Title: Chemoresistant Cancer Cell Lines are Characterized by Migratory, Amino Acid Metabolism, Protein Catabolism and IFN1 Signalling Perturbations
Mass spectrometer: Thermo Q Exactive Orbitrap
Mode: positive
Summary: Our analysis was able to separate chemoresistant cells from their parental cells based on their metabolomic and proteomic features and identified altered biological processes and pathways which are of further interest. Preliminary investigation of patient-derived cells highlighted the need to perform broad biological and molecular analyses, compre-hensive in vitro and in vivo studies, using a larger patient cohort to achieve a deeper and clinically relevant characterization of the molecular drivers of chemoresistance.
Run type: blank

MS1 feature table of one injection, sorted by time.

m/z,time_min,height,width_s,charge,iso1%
682.5203,1.81,3.7e5,8,-,-
146.9608,1.82,1.2e6,9,-,-
233.9598,1.82,5.2e5,8,-,-
279.1591,1.82,4.9e5,15,-,-
100.1121,1.82,4.6e5,11,-,-
227.6769,1.84,5.2e5,13,-,-
597.6386,1.84,4.8e5,6,-,-
419.0566,1.87,4.0e5,6,-,-
239.1388,1.88,5.5e5,13,-,-
151.0967,1.88,4.5e5,8,-,-
113.0709,1.88,4.1e5,6,-,-
702.4965,1.93,5.4e5,15,-,-
146.9638,1.94,1.2e6,7,-,-
331.2540,1.94,7.5e5,47,-,-
326.8287,1.96,6.1e5,8,-,-
724.5689,1.96,5.4e5,28,-,-
171.1490,1.96,4.8e5,9,-,-
129.9578,1.96,3.8e5,10,-,-
194.8940,1.99,3.8e5,10,-,-
209.1650,2.01,6.2e5,46,-,-
227.1875,2.02,6.0e5,14,-,-
339.2638,2.02,4.8e5,15,-,-
146.9566,2.04,9.2e5,13,-,-
463.6821,2.05,8.5e5,76,-,-
217.1069,2.07,4.0e5,8,-,-
145.0076,2.08,9.9e5,13,-,-
599.4020,2.08,9.9e5,40,-,-
332.1215,2.08,4.2e5,15,-,-
501.7161,2.08,4.2e5,9,-,-
151.0967,2.10,6.4e5,27,-,-
233.8763,2.10,3.5e5,7,-,-
150.1124,2.11,7.7e5,50,-,-
326.8232,2.11,5.5e5,8,-,-
419.7729,2.13,7.4e5,34,-,-
146.9348,2.13,6.9e5,26,-,-
168.0686,2.13,3.9e5,7,-,-
186.1240,2.16,5.5e5,7,-,-
103.9508,2.16,3.7e5,5,-,-
279.1590,2.17,3.8e5,9,-,-
212.1056,2.20,4.9e5,33,-,-
146.9737,2.22,7.0e5,10,-,-
239.1388,2.22,5.4e5,22,-,-
418.2904,2.22,5.2e5,11,-,-
171.1490,2.25,5.3e5,5,-,-
113.0708,2.26,4.0e5,9,-,-
421.0544,2.28,5.0e5,15,-,-
249.1846,2.29,6.1e5,16,-,-
146.9642,2.32,1.0e6,6,-,-
235.9520,2.32,6.0e5,8,-,-
233.9530,2.32,5.6e5,8,-,-
212.1056,2.34,5.5e5,11,-,-
224.1281,2.35,7.2e5,58,-,-
147.0272,2.37,8.4e5,103,-,-
240.7938,2.37,7.8e5,9,-,-
420.7466,2.37,5.8e5,7,-,-
215.0352,2.37,5.1e5,9,-,-
331.7239,2.38,5.2e5,17,-,-
329.8449,2.40,5.8e5,55,-,-
376.7481,2.40,5.1e5,14,-,-
241.1545,2.40,4.4e5,9,-,-
501.7160,2.40,4.4e5,5,-,-
279.1587,2.41,5.4e5,14,-,-
277.2294,2.41,4.7e5,8,-,-
419.0570,2.41,4.3e5,8,-,-
100.1121,2.41,4.3e5,19,-,-
233.9240,2.43,1.0e6,12,-,-
105.9574,2.43,3.6e5,5,-,-
156.0767,2.45,6.0e5,26,-,-
147.0036,2.46,6.6e5,17,-,-
217.1072,2.49,5.5e5,11,-,-
145.0307,2.52,1.1e6,11,-,-
145.8691,2.52,7.0e5,13,-,-
103.9605,2.52,3.4e5,8,-,-
235.9220,2.54,1.0e6,6,-,-
340.7387,2.55,5.6e5,15,-,-
426.7399,2.57,7.7e5,11,-,-
336.1800,2.57,4.6e5,13,-,-
418.2908,2.57,4.2e5,11,-,-
501.7151,2.58,4.7e5,8,-,-
186.1240,2.58,4.4e5,17,-,-
376.7479,2.60,3.9e5,10,-,-
227.1874,2.61,6.3e5,5,-,-
331.7240,2.61,4.6e5,19,-,-
113.0709,2.61,3.8e5,15,-,-
239.1272,2.61,3.7e5,7,-,-
244.7902,2.63,6.2e5,20,-,-
249.1847,2.63,5.5e5,27,-,-
233.9391,2.64,1.0e6,62,-,-
419.0563,2.64,5.2e5,18,-,-
146.9323,2.66,6.8e5,93,-,-
227.6769,2.66,6.5e5,9,-,-
151.0967,2.67,5.2e5,21,-,-
114.0915,2.67,4.6e5,15,-,-
331.2016,2.67,4.1e5,5,-,-
172.1164,2.67,3.6e5,8,-,-
330.1235,2.69,9.1e5,33,-,-
235.9377,2.69,8.7e5,15,-,-
144.9581,2.69,8.4e5,13,-,-
420.7459,2.69,6.6e5,45,-,-
507.7093,2.69,6.3e5,15,-,-
326.8232,2.70,6.1e5,23,-,-
217.1071,2.70,4.7e5,6,-,-
232.1906,2.72,6.0e5,25,-,-
103.9514,2.72,4.1e5,8,-,-
461.6842,2.73,6.6e5,29,-,-
279.1592,2.73,4.9e5,6,-,-
331.7546,2.73,3.7e5,8,-,-
146.9995,2.76,1.1e6,10,-,-
146.9350,2.76,6.0e5,7,-,-
428.2758,2.76,5.3e5,21,-,-
88.0756,2.76,4.7e5,25,-,-
171.1490,2.76,4.7e5,11,-,-
597.6386,2.78,7.3e5,48,-,-
100.1120,2.78,5.2e5,26,-,-
172.1164,2.78,4.8e5,9,-,-
277.2294,2.78,4.2e5,13,-,-
212.1057,2.79,5.9e5,37,-,-
129.9578,2.79,3.8e5,16,-,-
147.0033,2.81,1.1e6,10,-,-
145.0095,2.81,5.3e5,4,-,-
256.0592,2.82,5.1e5,10,-,-
724.5674,2.82,5.0e5,12,-,-
250.1188,2.82,3.2e5,11,-,-
194.1176,2.82,3.2e5,9,-,-
212.0846,2.85,4.0e5,5,-,-
682.5201,2.87,5.0e5,12,-,-
106.0864,2.89,6.0e5,65,-,-
227.6769,2.89,5.2e5,5,-,-
103.9606,2.89,3.3e5,6,-,-
250.0512,2.90,3.7e5,6,-,-
249.1846,2.95,5.3e5,6,-,-
501.7158,2.95,4.5e5,7,-,-
233.8763,2.99,5.1e5,14,-,-
235.8738,2.99,4.3e5,11,-,-
171.1489,3.01,4.3e5,13,-,-
233.9393,3.02,8.8e5,11,-,-
145.0076,3.02,8.2e5,11,-,-
235.9377,3.04,8.2e5,12,-,-
147.0275,3.04,6.7e5,78,-,-
239.1388,3.04,6.2e5,45,-,-
419.0565,3.04,4.6e5,7,-,-
597.6387,3.05,6.3e5,40,-,-
227.6769,3.07,3.8e5,8,-,-
461.6840,3.08,6.7e5,33,-,-
217.1071,3.10,4.3e5,26,-,-
709.5139,3.11,7.6e5,8,-,-
233.8904,3.13,7.6e5,5,-,-
663.4533,3.13,7.5e5,8,-,-
130.1590,3.13,6.6e5,75,-,-
684.2032,3.13,6.4e5,5,-,-
146.9349,3.13,6.4e5,33,-,-
436.3428,3.13,5.4e5,8,-,-
684.5738,3.13,5.1e5,8,-,-
499.4061,3.13,4.9e5,5,-,-
279.1592,3.14,5.7e5,10,-,-
376.7477,3.14,5.5e5,31,-,-
379.2380,3.16,5.1e5,12,-,-
331.2542,3.17,7.9e5,5,-,-
123.0552,3.17,5.5e5,15,-,-
431.3847,3.17,4.6e5,5,-,-
244.1906,3.17,4.2e5,10,-,-
194.1176,3.17,3.9e5,12,-,-
250.0513,3.19,5.0e5,5,-,-
250.1184,3.19,4.1e5,16,-,-
194.8940,3.19,3.7e5,9,-,-
146.9577,3.20,7.7e5,15,-,-
168.0688,3.20,6.1e5,11,-,-
428.2754,3.20,4.5e5,18,-,-
511.6775,3.22,7.6e5,45,-,-
352.3211,3.22,6.3e5,12,-,-
336.1811,3.22,4.2e5,6,-,-
113.0708,3.22,3.8e5,28,-,-
338.3414,3.23,6.9e5,20,-,-
419.0569,3.23,5.2e5,10,-,-
233.9466,3.25,5.0e5,7,-,-
463.6821,3.25,5.0e5,14,-,-
145.0306,3.28,1.2e6,16,-,-
331.8132,3.28,6.7e5,35,-,-
129.9580,3.29,5.1e5,14,-,-
133.9597,3.29,4.3e5,9,-,-
285.1808,3.29,3.7e5,5,-,-
209.1648,3.31,5.2e5,19,-,-
682.5199,3.31,4.7e5,8,-,-
235.9219,3.32,1.1e6,6,-,-
331.2541,3.32,8.5e5,35,-,-
233.9241,3.32,8.0e5,6,-,-
329.8455,3.34,5.4e5,7,-,-
146.9643,3.35,7.1e5,12,-,-
326.8233,3.35,5.0e5,11,-,-
151.0968,3.35,4.4e5,21,-,-
172.1163,3.35,2.8e5,5,-,-
279.1590,3.37,6.3e5,27,-,-
114.0914,3.43,6.1e5,15,-,-
332.1213,3.43,5.5e5,31,-,-
298.2739,3.43,4.7e5,6,-,-
432.2387,3.43,4.4e5,6,-,-
239.1275,3.45,9.3e5,17,-,-
250.0507,3.46,5.1e5,13,-,-
501.7141,3.46,4.1e5,9,-,-
233.9240,3.48,9.4e5,5,-,-
287.8149,3.48,4.3e5,32,-,-
311.1853,3.49,1.2e6,8,-,-
224.1280,3.49,5.3e5,8,-,-
139.0502,3.49,4.7e5,10,-,-
256.2635,3.51,7.6e5,15,-,-
284.2946,3.51,4.5e5,16,-,-
244.7898,3.51,3.4e5,13,-,-
702.4964,3.52,5.1e5,13,-,-
329.8451,3.52,4.3e5,16,-,-
145.0303,3.54,1.3e6,57,-,-
236.1126,3.55,5.4e5,10,-,-
419.0564,3.55,4.7e5,10,-,-
227.6770,3.57,8.1e5,13,-,-
156.0767,3.58,5.6e5,37,-,-
129.9579,3.60,4.0e5,13,-,-
418.2906,3.63,7.4e5,19,-,-
146.9738,3.63,6.7e5,6,-,-
146.9604,3.64,1.3e6,11,-,-
147.0035,3.64,1.2e6,11,-,-
150.1124,3.64,5.4e5,27,-,-
133.9597,3.64,4.5e5,8,-,-
217.0334,3.64,4.5e5,12,-,-
339.2646,3.64,4.1e5,11,-,-
217.1072,3.64,3.9e5,8,-,-
241.1547,3.64,3.7e5,9,-,-
269.0994,3.66,7.9e5,30,-,-
256.2633,3.66,5.5e5,6,-,-
212.0846,3.66,5.1e5,31,-,-
421.0549,3.66,4.4e5,7,-,-
682.5740,3.67,7.1e5,83,-,-
147.0258,3.69,7.0e5,55,-,-
324.8060,3.69,6.7e5,9,-,-
123.0552,3.69,6.5e5,11,-,-
194.1177,3.69,5.5e5,19,-,-
114.0915,3.69,5.4e5,29,-,-
260.2222,3.69,4.9e5,5,-,-
463.6827,3.70,5.2e5,19,-,-
249.1848,3.72,6.1e5,52,-,-
162.9842,3.72,4.4e5,15,-,-
158.1539,3.73,9.4e5,15,-,-
146.9642,3.73,9.1e5,12,-,-
233.9534,3.73,7.1e5,7,-,-
235.9519,3.73,6.7e5,5,-,-
168.0686,3.73,6.6e5,8,-,-
272.2209,3.73,5.7e5,14,-,-
214.1800,3.73,5.4e5,13,-,-
106.9572,3.73,4.4e5,4,-,-
287.8151,3.75,5.0e5,16,-,-
88.0756,3.75,3.4e5,6,-,-
146.9581,3.76,9.3e5,9,-,-
233.9337,3.79,7.9e5,38,-,-
336.1806,3.79,4.5e5,18,-,-
331.7246,3.79,4.2e5,10,-,-
217.1070,3.81,7.5e5,10,-,-
234.1337,3.81,7.1e5,14,-,-
227.6771,3.82,6.3e5,11,-,-
684.5725,3.82,6.1e5,6,-,-
232.1906,3.82,5.3e5,16,-,-
212.1057,3.84,5.7e5,14,-,-
203.1280,3.84,5.3e5,6,-,-
250.1183,3.84,4.8e5,14,-,-
233.9240,3.85,1.2e6,7,-,-
233.9391,3.85,9.9e5,65,-,-
702.4960,3.85,7.7e5,8,-,-
106.0864,3.85,6.6e5,42,-,-
680.5716,3.85,6.3e5,11,-,-
258.2059,3.85,4.5e5,7,-,-
103.9507,3.88,4.4e5,11,-,-
171.1490,3.90,5.6e5,35,-,-
597.6390,3.91,7.0e5,31,-,-
144.1028,3.91,5.1e5,8,-,-
163.1327,3.93,5.7e5,7,-,-
277.2296,3.95,4.7e5,6,-,-
145.0077,3.96,6.4e5,7,-,-
113.0708,3.96,3.9e5,14,-,-
146.9579,3.98,8.0e5,7,-,-
463.6826,3.98,6.7e5,12,-,-
230.1389,3.99,6.9e5,7,-,-
88.0756,3.99,4.7e5,26,-,-
239.1389,4.01,5.6e5,42,-,-
419.0560,4.01,5.1e5,9,-,-
340.7389,4.02,5.1e5,6,-,-
499.4049,4.02,4.9e5,6,-,-
428.2763,4.02,4.2e5,7,-,-
287.8151,4.04,3.7e5,5,-,-
172.1332,4.05,7.7e5,8,-,-
420.7459,4.07,5.3e5,25,-,-
266.1730,4.08,5.9e5,10,-,-
100.1121,4.08,5.7e5,38,-,-
150.1124,4.08,5.7e5,25,-,-
106.9571,4.13,3.3e5,5,-,-
151.0967,4.16,5.5e5,34,-,-
229.1813,4.17,5.3e5,18,-,-
260.2219,4.19,5.4e5,8,-,-
162.9846,4.19,4.5e5,26,-,-
233.9338,4.20,6.0e5,5,-,-
329.8452,4.20,5.8e5,35,-,-
209.1650,4.20,5.6e5,45,-,-
279.1589,4.20,5.4e5,12,-,-
194.8940,4.23,3.9e5,7,-,-
684.5724,4.25,4.0e5,7,-,-
193.0946,4.26,6.7e5,8,-,-
249.1852,4.26,5.6e5,5,-,-
376.7480,4.26,5.4e5,45,-,-
256.0591,4.26,3.5e5,8,-,-
233.9240,4.28,1.0e6,7,-,-
331.7244,4.31,5.8e5,7,-,-
150.1125,4.31,5.3e5,7,-,-
326.8232,4.31,5.2e5,30,-,-
212.0846,4.31,4.9e5,24,-,-
501.7152,4.34,4.3e5,15,-,-
356.2794,4.37,8.4e5,48,-,-
698.5432,4.37,4.4e5,7,-,-
90.0914,4.37,4.0e5,7,-,-
428.2758,4.38,4.3e5,5,-,-
146.9644,4.40,8.5e5,10,-,-
168.9460,4.40,5.0e5,25,-,-
172.1335,4.40,4.7e5,9,-,-
212.1057,4.41,6.3e5,21,-,-
336.1802,4.41,4.4e5,11,-,-
151.0967,4.46,4.3e5,7,-,-
145.8682,4.47,8.2e5,9,-,-
103.9505,4.49,4.6e5,11,-,-
233.8758,4.51,5.0e5,12,-,-
233.9241,4.52,1.2e6,6,-,-
147.0258,4.52,8.5e5,15,-,-
194.1176,4.52,6.3e5,7,-,-
146.9349,4.54,1.0e6,59,-,-
300.2018,4.54,8.2e5,8,-,-
702.4981,4.54,6.0e5,5,-,-
156.0766,4.54,5.3e5,18,-,-
146.9323,4.57,8.6e5,239,-,-
724.5692,4.57,8.4e5,31,-,-
227.1872,4.57,7.3e5,16,-,-
106.9570,4.57,5.6e5,16,-,-
331.8133,4.58,1.3e6,14,-,-
335.8092,4.58,1.2e6,25,-,-
233.9391,4.60,1.2e6,24,-,-
147.0272,4.60,9.9e5,81,-,-
511.6773,4.60,9.4e5,44,-,-
129.9579,4.60,6.4e5,22,-,-
100.1120,4.60,5.8e5,15,-,-
105.9574,4.60,5.5e5,8,-,-
133.9597,4.60,4.4e5,12,-,-
233.9337,4.61,8.8e5,23,-,-
426.7401,4.61,6.9e5,6,-,-
150.1124,4.61,5.9e5,20,-,-
144.1039,4.63,1.1e6,10,-,-
145.8683,4.63,1.1e6,7,-,-
391.2841,4.63,9.2e5,54,-,-
224.1280,4.64,4.8e5,7,-,-
472.3766,4.66,8.8e5,15,-,-
232.1905,4.66,4.8e5,11,-,-
250.1184,4.67,5.0e5,8,-,-
123.0552,4.69,5.5e5,9,-,-
589.6453,4.70,7.7e5,6,-,-
680.5713,4.70,6.1e5,21,-,-
329.8449,4.70,6.0e5,25,-,-
351.7520,4.72,9.1e5,35,-,-
145.0109,4.72,6.5e5,5,-,-
331.2538,4.73,8.6e5,14,-,-
168.9459,4.73,4.1e5,9,-,-
261.2172,4.75,1.0e6,8,-,-
461.6836,4.76,6.9e5,11,-,-
376.7476,4.76,5.2e5,11,-,-
420.7463,4.78,7.6e5,42,-,-
419.7731,4.79,8.4e5,54,-,-
133.9598,4.79,5.1e5,5,-,-
194.8940,4.79,4.6e5,20,-,-
336.1811,4.81,5.3e5,6,-,-
105.9574,4.84,4.8e5,8,-,-
419.0562,4.85,5.1e5,23,-,-
287.8151,4.85,4.8e5,8,-,-
233.9392,4.87,1.1e6,48,-,-
217.1071,4.87,5.0e5,14,-,-
463.6813,4.88,6.5e5,8,-,-
515.6729,4.88,4.0e5,7,-,-
413.2888,4.90,9.6e5,11,-,-
233.8761,4.91,5.0e5,8,-,-
150.1123,4.94,4.9e5,11,-,-
239.1388,4.96,8.9e5,22,-,-
209.1650,4.96,7.7e5,29,-,-
212.0846,4.96,5.8e5,9,-,-
600.4051,4.96,5.5e5,5,-,-
229.1813,4.97,9.7e5,16,-,-
332.1219,4.97,7.5e5,15,-,-
233.9338,4.97,6.7e5,15,-,-
151.0967,4.97,6.1e5,59,-,-
105.9574,4.97,4.3e5,8,-,-
100.1121,4.99,7.4e5,9,-,-
233.9536,4.99,4.6e5,7,-,-
235.9569,4.99,4.1e5,8,-,-
171.1489,5.00,4.9e5,5,-,-
212.1057,5.02,6.4e5,12,-,-
129.9579,5.02,5.0e5,23,-,-
147.0285,5.03,8.5e5,88,-,-
256.0587,5.03,4.6e5,6,-,-
145.0478,5.03,4.5e5,9,-,-
147.0022,5.05,1.2e6,14,-,-
376.7475,5.05,4.1e5,11,-,-
